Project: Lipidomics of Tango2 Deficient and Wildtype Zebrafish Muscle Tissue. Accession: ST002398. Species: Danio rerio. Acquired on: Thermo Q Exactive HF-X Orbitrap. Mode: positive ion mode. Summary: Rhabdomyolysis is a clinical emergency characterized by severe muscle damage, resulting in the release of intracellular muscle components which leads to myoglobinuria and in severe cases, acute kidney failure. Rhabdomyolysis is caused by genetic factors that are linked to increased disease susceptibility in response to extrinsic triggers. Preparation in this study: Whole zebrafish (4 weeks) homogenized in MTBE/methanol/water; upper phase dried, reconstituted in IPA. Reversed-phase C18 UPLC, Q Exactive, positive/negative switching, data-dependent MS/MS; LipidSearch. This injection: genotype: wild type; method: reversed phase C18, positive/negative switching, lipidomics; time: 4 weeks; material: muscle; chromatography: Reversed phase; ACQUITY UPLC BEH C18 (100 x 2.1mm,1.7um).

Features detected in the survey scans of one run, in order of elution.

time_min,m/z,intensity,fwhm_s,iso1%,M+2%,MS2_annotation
1.14,417.3365,1.3e8,12,30,5,C27H45O3+
1.14,399.3260,9.6e7,12,28,5,C27H43O2+
1.16,475.3397,1.5e8,6,31,5,
1.16,577.2787,6.9e7,5,30,6,
1.18,593.2527,8.8e7,6,32,13,
1.39,425.1362,3.7e8,12,25,6,
1.43,387.1802,1.7e8,10,25,4,
1.81,516.3090,2.3e8,17,29,-,LPC 18:4; C26H46NO7P [M+H]+
2.02,542.3243,3.3e8,19,32,-,LPC 20:5; C28H48NO7P [M+H]+
2.06,518.3243,8.8e8,19,30,6,LPC 18:3; C26H48NO7P [M+H]+
2.08,540.3063,6.1e7,18,28,-,
2.31,568.3400,6.1e8,20,34,7,LPC 22:6; C30H50NO7P [M+H]+
2.33,494.3243,1.4e8,20,27,5,
2.42,544.3401,1.3e8,20,32,7,LPC 20:4; C28H50NO7P [M+H]+
2.54,520.3401,5.8e8,21,30,6,LPC 18:2; C26H50NO7P [M+H]+
3.14,485.2899,8.2e7,23,34,7,
3.16,496.3397,8.4e8,15,27,5,LPC 16:0; C24H50NO7P [M+H]+
3.32,522.3555,1.0e9,21,29,5,C26H53NO7P+
3.32,544.3374,5.9e7,19,30,7,LPC 18:1; C26H52NO7P [M+Na]+
3.43,654.3317,1.4e8,24,39,8,
3.45,637.3053,2.2e9,24,37,8,
3.45,581.2426,3.4e8,24,33,7,
3.45,1290.6309,1.0e8,9,71,28,
3.45,1273.6043,9.6e7,9,71,30,
3.45,659.2870,8.8e7,24,37,9,
3.47,1295.5862,6.8e7,11,77,34,
3.52,529.3993,6.8e8,20,29,5,
3.82,510.3560,1.2e8,26,28,5,
4.01,621.3113,1.3e8,19,36,8,
4.47,440.4101,7.7e7,13,29,5,
4.73,524.3715,3.2e8,18,30,5,LPC 18:0; C26H54NO7P [M+H]+
4.73,780.3173,1.5e8,18,52,15,
6.01,468.4415,6.1e7,11,31,5,
6.29,722.3480,8.8e7,15,51,14,
6.58,565.4042,1.2e9,12,45,10,C40H53O2+
6.58,363.2683,9.9e7,14,26,4,C26H35O+
6.58,547.3937,5.9e7,12,39,-,
6.63,1034.4119,1.1e8,15,73,29,
6.67,540.4261,1.6e8,11,35,7,C31H58NO6+
6.74,368.4252,8.8e7,14,27,4,
7.22,800.5234,1.0e8,11,50,14,C46H74NO8P [M+H]+
7.41,338.3416,1.7e9,11,25,3,C22H44NO+
7.41,776.5227,7.3e8,12,48,13,PC 36:7; C44H74NO8P [M+H]+
7.41,344.3499,4.7e8,12,23,3,
7.41,321.3151,1.4e8,11,26,3,C22H41O+
7.43,675.6763,4.7e8,11,49,12,
7.45,565.4040,2.1e8,13,44,10,
7.47,976.4423,1.0e8,14,71,27,
7.52,1288.5070,1.1e8,14,87,42,
7.64,826.5387,3.3e8,13,54,16,C48H77NO8P+
7.82,802.5384,1.8e9,10,51,15,
7.82,824.5200,7.5e7,10,50,-,C46H76NO8P [M+Na]+
7.98,778.5383,3.9e9,10,49,13,PC 36:6; C44H76NO8P [M+H]+
7.98,752.5225,2.6e8,14,48,12,PC 34:5; C42H74NO8P [M+H]+
7.98,800.5202,1.5e8,11,51,-,C44H76NO8P [M+Na]+
7.98,1556.0703,1.3e8,8,94,50,
7.98,1630.0866,5.9e7,8,108,60,
8.00,852.5539,1.3e9,10,55,17,PC 42:11; C50H78NO8P [M+H]+
8.07,760.4915,6.4e7,10,51,14,
8.07,681.4276,6.1e7,8,48,10,
8.12,832.5483,7.0e7,9,53,-,
8.14,568.4570,9.7e7,8,36,8,C33H62NO6+
8.16,880.5133,6.2e7,20,57,17,
8.20,850.5357,1.1e8,11,56,-,C48H78NO8P [M+Na]+
8.20,740.5224,6.9e7,30,53,13,C41H75NO8P+
8.23,828.5541,3.9e9,11,54,16,
8.23,1656.1020,1.0e8,8,111,56,
8.25,804.5541,7.4e8,9,51,15,C46H78NO8P [M+H]+
8.25,810.5074,2.1e8,9,52,15,C47H73NO8P+
8.25,669.4877,8.6e7,9,50,13,
8.27,726.5066,6.0e7,12,46,-,C40H72NO8P [M+H]+
8.29,752.5226,2.3e8,11,50,-,PC 34:5; C42H74NO8P [M+H]+
8.29,808.5486,1.0e8,9,52,19,
8.38,894.6007,5.9e7,9,60,17,
8.41,878.5699,5.1e9,9,58,18,
8.41,728.5224,2.5e8,11,45,12,C40H75NO8P+
8.41,900.5515,1.4e8,9,55,18,
8.41,1756.1335,1.2e8,7,118,69,
8.45,645.4878,1.2e8,9,48,11,
8.47,854.5698,1.1e9,9,55,17,PC 42:10; C50H80NO8P [M+H]+
8.47,786.5070,2.7e8,9,53,15,PE 40:9; C45H72NO8P [M+H]+
8.52,858.5645,2.0e8,9,53,19,
8.52,1608.1027,9.2e7,8,102,54,
8.52,1558.0863,9.0e7,8,89,-,
8.54,804.5542,3.6e9,9,52,15,PC 38:7; C46H78NO8P [M+H]+
8.54,754.5384,1.5e9,12,47,12,
8.54,830.5694,4.2e8,9,52,16,
8.54,826.5358,9.7e7,8,51,-,
8.56,647.4227,9.8e7,7,44,11,
8.63,836.5231,1.9e9,8,55,16,
8.63,695.5036,7.3e8,8,52,15,
8.63,1672.0400,2.0e8,7,114,61,
8.65,1616.0706,8.1e7,7,105,62,
8.65,762.5438,6.2e7,8,52,15,PC O-36:7; C44H76NO7P [M+H]+
8.69,780.5543,5.9e9,11,49,13,C44H78NO8P [M+H]+
8.69,1560.1021,3.1e8,7,96,49,
8.72,812.5230,1.7e8,9,53,-,
8.72,802.5361,1.1e8,11,46,-,C44H78NNaO8P+
8.72,1584.1022,9.8e7,8,101,-,
8.72,671.5036,7.5e7,9,46,13,
8.74,880.5852,4.9e8,11,57,17,
8.76,762.5073,1.5e8,8,46,18,
8.78,742.5384,3.0e8,24,46,12,C41H76NO8P [M+H]+
8.78,766.5384,2.4e8,8,47,-,
8.78,872.5802,1.7e8,9,57,19,
8.78,816.5535,1.4e8,9,52,-,C47H79NO8P+
8.78,621.4879,8.1e7,9,49,-,
8.80,856.5840,2.3e8,9,54,16,PC 42:9; C50H82NO8P [M+H]+
8.87,852.5515,9.2e7,9,50,-,
8.89,830.5698,5.3e9,9,55,16,
8.89,807.5728,5.0e8,12,-,-,
8.89,1660.1333,1.9e8,7,105,61,
8.89,812.5229,1.3e8,9,52,-,C47H75NO8P+
8.89,1636.1320,9.1e7,8,91,50,
8.89,675.5437,8.5e7,9,39,9,SM 32:1;O2; C37H75N2O6P [M+H]+
8.92,754.5385,2.3e9,10,46,12,
8.92,1584.1021,2.3e8,8,104,64,
8.92,1610.1178,1.7e8,9,106,61,
8.92,848.5797,9.4e7,13,54,18,C48H82NO9P [M+H]+
8.92,1508.0702,7.6e7,8,101,52,
8.96,838.5382,2.5e8,8,57,18,
8.96,1534.0868,1.7e8,8,94,48,
8.96,738.5070,8.7e7,9,50,-,C41H73NO8P+
8.96,697.5192,8.6e7,8,60,15,
8.98,780.5542,3.4e9,10,48,13,PC 36:5; C44H78NO8P [M+H]+
8.98,1560.1017,1.6e8,9,93,52,
8.98,860.5802,1.6e8,8,51,18,
8.98,810.5640,1.1e8,9,51,16,
8.98,1548.1009,5.8e7,8,94,49,
9.00,906.6010,6.4e8,8,61,19,
9.00,776.5592,8.3e7,8,50,9,C45H78NO7P [M+H]+
9.02,768.5541,8.1e8,17,47,13,
9.02,820.5848,3.6e8,8,50,15,C47H83NO8P+
9.02,704.5225,8.6e7,16,45,10,C38H74NO8P [M+H]+
9.05,880.5854,5.2e8,8,58,25,
9.07,804.5541,4.8e8,9,51,-,C46H78NO8P [M+H]+
9.07,790.5748,6.8e7,8,52,-,C46H81NO7P+
9.09,856.5855,1.1e9,9,57,17,C50H83NO8P+
9.11,730.5383,6.4e8,11,45,12,C40H77NO8P+
9.11,836.5801,2.0e8,8,53,14,
9.13,792.5540,8.6e8,9,49,21,C45H79NO8P+
9.13,788.5229,5.3e8,8,50,15,
9.13,647.5035,2.6e8,8,45,13,
9.16,898.5958,1.8e8,8,57,18,
9.18,818.5696,5.7e8,12,52,-,
9.18,832.5849,5.1e8,9,50,15,
9.20,738.5072,1.9e8,8,44,11,C41H73NO8P+
9.20,597.4879,1.1e8,9,45,14,C39H65O4+
9.20,824.5797,6.5e7,9,52,14,C46H83NO9P+
9.22,874.5962,5.2e8,8,58,18,
9.22,764.5590,9.7e7,9,48,24,PC O-36:6; C44H78NO7P [M+H]+
9.22,864.5538,9.4e7,8,58,15,
9.24,1536.1022,1.7e8,13,94,-,
9.26,780.5545,7.2e9,9,49,-,C44H78NO8P [M+H]+
9.26,1560.1023,6.8e8,6,98,61,
9.26,1586.1182,6.3e8,7,98,57,
9.26,1548.1032,6.7e7,9,93,-,
9.26,790.5746,6.4e7,9,48,-,PC O-38:7; C46H80NO7P [M+H]+
9.29,806.5700,4.5e9,10,52,15,PC 38:6; C46H80NO8P [M+H]+
9.29,1612.1337,2.0e8,8,98,54,
9.29,838.5380,9.3e7,8,53,-,
9.29,713.5593,6.1e7,8,45,11,
9.31,886.5961,2.7e8,7,53,17,
9.33,1563.1197,3.6e8,9,-,-,
9.33,814.5387,9.5e7,8,57,16,C47H77NO8P+
9.37,850.5961,2.6e8,8,54,15,
9.42,756.5543,6.9e9,9,46,13,PC 34:3; C42H78NO8P [M+H]+
9.42,1538.1177,1.4e9,8,94,48,
9.42,1512.1023,7.8e8,7,91,46,
9.42,721.5859,9.2e7,9,45,10,
9.46,782.5698,7.8e9,12,50,13,
9.46,1564.1325,8.0e8,10,95,51,
9.48,718.5382,9.7e7,13,42,12,
9.48,908.6167,9.6e7,6,61,20,
9.48,858.6010,9.4e7,10,57,18,C50H84NO8P [M+H]+
9.50,764.5230,3.0e8,8,49,13,C43H75NO8P+
9.50,738.5074,2.0e8,8,44,-,PE 36:5; C41H72NO8P [M+H]+
9.50,597.4882,1.2e8,8,45,-,
9.50,1591.1468,8.3e7,16,-,-,
9.52,822.6008,1.7e8,8,55,14,C47H85NO8P+
9.52,623.5037,1.7e8,6,44,-,
9.52,613.4828,7.8e7,6,40,11,C39H64O5 [M+H]+
9.52,625.5183,5.8e7,6,43,-,
9.55,900.6120,9.0e8,8,58,18,
9.55,794.5702,7.6e8,8,50,14,C45H80NO8P [M+H]+
9.57,1600.1352,1.3e8,10,109,-,
9.57,1706.1765,1.0e8,6,110,66,
9.59,806.5702,9.6e9,10,52,17,C46H81NO8P+
9.61,1612.1344,1.9e9,8,103,64,
9.63,1638.1495,1.2e9,8,108,63,
9.63,1588.1339,3.0e8,14,105,61,
9.63,1550.1186,1.1e8,11,87,-,
9.65,1664.1653,2.4e8,7,101,63,
9.65,790.5751,6.7e7,13,53,-,PC O-38:7; C46H80NO7P [M+H]+
9.65,1546.0865,5.7e7,7,92,58,
9.67,832.5857,4.5e9,11,54,16,PC 40:7; C48H82NO8P [M+H]+
9.67,1576.1342,2.7e8,7,92,59,
9.69,740.5229,3.1e8,7,45,13,
9.69,599.5038,2.3e8,7,40,10,
9.69,1602.1481,1.8e8,9,92,51,
9.69,764.5594,7.1e7,6,46,-,PC O-36:6; C44H78NO7P [M+H]+
9.69,828.5525,6.3e7,15,53,-,
9.69,866.5697,6.2e7,6,60,19,
9.71,812.5799,1.5e8,6,46,15,
9.71,778.5752,1.3e8,6,54,-,
9.73,770.5702,2.2e9,7,48,13,C43H80NO8P [M+H]+
9.73,794.5699,7.4e8,6,52,-,C45H81NO8P+
9.73,858.6023,4.6e8,6,59,16,C50H84NO8P [M+H]+
9.73,838.5961,3.3e8,6,53,14,
9.73,780.5534,1.3e8,10,47,-,PC 36:5; C44H78NO8P [M+H]+
9.73,735.6018,8.5e7,7,43,10,
9.76,744.5543,2.6e8,24,47,13,C41H79NO8P+
9.76,570.5477,2.1e8,6,41,9,
9.78,718.5386,1.6e8,9,47,12,
9.80,766.5747,9.1e8,7,49,13,PC O-36:5; C44H80NO7P [M+H]+
9.80,792.5908,2.7e8,7,50,-,C46H83NO7P+
9.80,876.6119,2.3e8,6,57,16,
9.82,764.5231,1.2e9,7,49,14,C43H75NO8P+
9.82,706.5385,1.1e9,7,42,11,C38H77NO8P+
9.82,623.5038,6.4e8,9,44,11,
9.82,1528.0383,1.6e8,6,99,59,
9.82,902.6271,7.5e7,7,57,18,
9.84,790.5387,6.5e8,9,49,15,C45H77NO8P+
9.84,649.5195,3.3e8,10,47,16,
9.84,1554.0530,1.5e8,6,103,57,
9.84,1488.1022,7.0e7,6,108,-,
9.84,826.5955,6.9e7,14,49,14,
9.86,782.5700,2.7e9,9,49,-,
9.88,732.5544,2.2e9,12,45,11,
9.88,1514.1183,2.0e8,7,92,-,
9.88,1590.1497,1.4e8,7,101,-,
9.88,1464.1003,1.1e8,10,94,40,
9.88,1564.1344,1.1e8,9,100,-,
9.90,820.5857,2.3e9,10,53,16,C47H83NO8P+
9.90,808.5857,2.1e9,9,51,15,
9.90,1540.1337,2.2e8,9,91,-,
9.90,1552.1348,1.7e8,9,99,-,
9.90,1602.1500,1.2e8,6,100,-,
9.90,1628.1650,1.0e8,7,94,48,
9.90,1616.1648,7.6e7,7,90,51,
9.90,1485.1404,7.4e7,6,99,44,
9.92,703.5753,1.6e9,7,43,11,
9.92,835.6045,2.1e8,10,29,-,
9.92,1435.1241,1.3e8,7,86,35,
9.92,1511.1568,7.7e7,6,98,41,
9.92,1523.1622,7.0e7,5,116,67,
9.94,738.6475,4.9e8,6,47,13,
9.94,722.5123,1.0e8,6,47,13,C41H73NO7P+
9.94,748.5284,6.6e7,7,53,-,
9.96,790.5757,1.6e8,6,57,-,PC O-38:7; C46H80NO7P [M+H]+
9.96,742.5753,1.1e8,6,46,-,PC O-34:3; C42H80NO7P [M+H]+
9.96,1461.1409,1.0e8,7,94,45,
9.98,852.6121,6.1e8,6,53,16,
9.98,1490.1183,3.3e8,8,91,45,
9.98,1610.1769,8.2e7,6,93,46,
10.03,758.5702,9.0e9,9,47,12,PC 34:2; C42H80NO8P [M+H]+
10.03,1516.1342,1.5e9,7,95,48,
10.03,1578.1518,1.5e8,14,97,-,
10.05,1542.1498,1.2e9,7,95,49,
10.05,1604.1703,7.4e7,12,94,-,
10.07,784.5859,5.9e9,9,49,14,
10.07,1568.1648,4.7e8,6,89,47,
10.09,627.5352,6.4e7,7,46,11,
10.09,1478.1196,5.7e7,7,89,38,
10.11,1576.1719,1.8e8,6,101,-,
10.11,740.5232,1.6e8,7,44,13,C41H75NO8P+
10.11,1550.1564,1.4e8,7,97,49,
10.11,599.5041,9.5e7,7,44,-,
10.13,792.5911,2.2e9,6,51,14,PC O-38:6; C46H82NO7P [M+H]+
10.13,818.6066,3.9e8,7,53,-,PC O-40:7; C48H84NO7P [M+H]+
10.13,766.5388,2.0e8,9,51,15,
10.13,1592.1656,1.8e8,10,104,61,
10.13,1567.1535,1.2e8,10,-,-,
10.13,625.5197,1.2e8,7,45,-,C41H69O4+
10.15,860.6174,1.2e8,7,54,17,
10.15,1600.1716,1.2e8,6,107,72,
10.15,1554.1527,7.6e7,10,97,-,
10.15,902.6278,6.9e7,6,68,22,
10.17,808.5861,3.5e9,7,51,30,
10.17,796.5857,4.5e8,6,50,13,C45H83NO8P+
10.17,577.5198,1.0e8,6,41,8,C37H69O4+
10.17,1616.1668,1.0e8,6,109,-,
10.17,682.5626,7.2e7,6,40,11,
10.19,717.5912,1.5e8,7,41,10,SM 35:1;O2; C40H81N2O6P [M+H]+
10.21,834.6015,7.7e8,12,53,-,C48H85NO8P+
10.21,732.5545,7.2e8,9,45,-,
10.21,741.5913,4.1e8,6,47,12,
10.21,846.6013,1.1e8,7,53,-,
10.23,748.5283,4.7e8,7,48,-,
10.25,720.5544,1.0e9,9,45,12,C39H79NO8P+
10.25,705.5911,2.5e8,7,46,10,SM 34:0;O2; C39H81N2O6P [M+H]+
10.25,774.5444,2.4e8,9,51,-,C45H77NO7P+
10.25,778.5390,2.0e8,15,48,-,
10.25,637.5196,1.0e8,15,48,11,
10.25,1595.1823,6.7e7,14,43,18,
10.25,766.5756,5.9e7,7,45,-,
10.27,753.6139,1.0e9,7,45,11,
10.27,1504.1345,1.6e8,7,83,39,
10.27,716.5235,1.1e8,7,45,10,C39H75NO8P+
10.27,1537.1952,9.2e7,6,96,47,
10.27,575.5038,8.9e7,9,42,-,C37H67O4+
10.27,852.6120,7.3e7,9,60,17,
10.27,752.6078,6.6e7,7,-,-,
10.29,742.5389,2.7e8,7,44,14,C39H78NNaO8P+
10.29,1530.1497,2.4e8,7,92,46,
10.29,513.5375,2.3e8,7,35,6,
10.29,1556.1660,1.9e8,6,93,50,
10.29,601.5196,1.8e8,9,40,-,C39H69O4+
10.29,271.3127,1.2e8,7,18,-,
10.29,1492.1376,1.1e8,6,93,44,
10.31,746.5702,2.3e9,10,45,11,
10.31,1518.1523,1.5e8,7,90,41,
10.33,772.5859,2.7e9,7,48,13,C43H83NO8P+
10.33,1545.1700,8.0e7,6,48,18,
10.35,766.5389,6.8e8,6,48,15,C43H77NO8P+
10.35,625.5195,3.9e8,6,46,12,C41H69O4+
10.35,814.5959,2.1e8,6,47,14,
10.35,717.5912,1.1e8,6,-,-,SM 35:1;O2; C40H81N2O6P [M+H]+
10.38,794.6060,3.6e8,6,52,-,C46H84NO7P [M+H]+
10.38,840.6116,2.7e8,6,51,15,
10.38,848.6168,6.0e7,9,47,-,C49H87NO8P+
10.40,860.6168,8.3e8,7,56,-,
10.40,768.5903,5.6e8,6,50,12,
10.40,806.6065,5.3e8,6,52,9,C47H85NO7P+
10.44,834.6014,8.5e9,9,54,17,C48H85NO8P+
10.44,1668.1964,6.0e8,6,108,63,
10.44,1606.1815,2.0e8,7,108,61,
10.44,1580.1664,1.3e8,7,100,56,
10.44,1694.2115,6.7e7,6,118,75,
10.44,856.5835,5.9e7,9,54,15,
10.46,1644.1959,6.5e7,6,102,59,
10.48,823.6046,1.1e8,12,-,-,
10.50,798.6012,3.3e8,15,47,13,C45H85NO8P+
10.50,742.5388,2.7e8,7,46,12,C41H77NO8P+
10.50,762.5439,2.2e8,6,51,-,PC O-36:7; C44H76NO7P [M+H]+
10.50,601.5195,2.1e8,7,46,9,C39H69O4+
10.50,570.5474,1.6e8,7,40,8,
10.50,711.5667,1.6e8,7,39,9,
10.50,718.5738,8.0e7,14,-,-,
10.50,1568.1654,7.6e7,6,84,-,
10.52,862.6317,3.3e8,7,56,16,PC 42:6; C50H88NO8P [M+H]+
10.52,750.5438,1.3e8,7,47,11,
10.52,724.5282,1.2e8,6,50,12,
10.54,744.5905,3.6e8,7,48,-,
10.54,770.6060,1.2e8,6,49,-,
10.54,792.5914,8.4e7,7,51,-,
10.56,663.4542,2.3e9,5,46,12,
10.56,607.3916,5.3e8,5,42,8,
10.56,551.3290,2.3e8,5,37,7,
10.56,1342.9290,1.8e8,5,99,46,
10.56,495.2662,1.7e8,5,36,-,
10.56,1325.9027,7.7e7,5,83,39,
10.56,439.2035,6.5e7,5,31,-,C26H32O4P+
10.58,854.6278,1.0e9,6,52,16,
10.58,828.6122,7.8e8,6,51,15,
10.60,794.6064,1.7e8,8,53,13,C46H85NO7P+
10.60,1588.1958,8.7e7,5,102,45,
10.60,1614.2079,8.1e7,6,104,58,
10.60,818.5698,7.2e7,6,45,-,
10.62,651.5351,6.4e8,8,48,13,
10.64,734.5700,4.0e9,9,44,11,
10.64,792.5543,1.4e9,8,50,14,
10.64,1468.1336,3.3e8,6,86,42,
10.64,1584.1016,1.8e8,8,104,53,
10.64,1526.1152,1.2e8,6,89,43,
10.66,1494.1493,1.5e9,8,93,46,
10.66,1552.1334,2.8e8,8,93,48,
10.69,810.6011,4.1e8,9,53,-,PC 38:4; C46H84NO8P [M+H]+
10.69,1570.1812,1.4e8,9,94,-,
10.71,760.5857,1.2e10,11,47,12,PC 34:1; C42H82NO8P [M+H]+
10.71,1520.1654,2.6e9,9,93,47,
10.73,1546.1806,7.9e8,9,94,48,
10.77,750.5443,1.3e8,6,50,-,
10.77,520.5093,8.8e7,6,35,-,Cer 34:1;O2; C34H67NO3 [M+H-H2O]+
10.77,264.2687,5.8e7,6,18,-,
10.79,731.6069,1.7e8,6,28,-,SM 36:1;O2; C41H83N2O6P [M+H]+
10.79,818.6063,6.4e7,5,59,-,PC O-40:7; C48H84NO7P [M+H]+
10.79,770.6059,6.1e7,8,50,-,
10.81,812.6172,9.0e8,8,52,16,PC 38:3; C46H86NO8P [M+H]+
10.81,812.5802,1.4e8,8,53,14,C45H83NO9P+
10.81,834.6012,1.2e8,19,56,-,
10.81,671.5612,8.0e7,6,50,13,
10.81,1598.2122,7.2e7,8,96,54,
10.81,645.5457,5.8e7,6,41,10,
10.83,786.6014,6.9e9,9,50,14,C44H85NO8P+
10.83,1572.1965,3.9e8,8,100,53,
10.83,617.5143,1.6e8,8,48,11,C39H69O5+
10.83,848.6163,1.5e8,6,58,20,C49H87NO8P+
10.83,634.5409,1.4e8,8,46,14,
10.83,335.2581,1.4e8,8,23,-,C21H35O3+
10.83,599.5038,1.3e8,8,39,10,
10.83,808.5837,1.0e8,8,46,-,
10.83,339.2894,9.3e7,8,24,-,C21H39O3+
10.83,573.4882,7.1e7,6,39,8,
10.83,591.4988,6.3e7,6,44,11,
10.83,608.5254,6.3e7,6,53,16,
10.88,1534.1812,1.5e8,11,97,39,
10.88,794.5692,1.4e8,6,50,-,
10.88,653.5506,7.6e7,6,54,12,
10.90,748.5856,2.1e9,9,46,12,C41H82NO8P [M+H]+
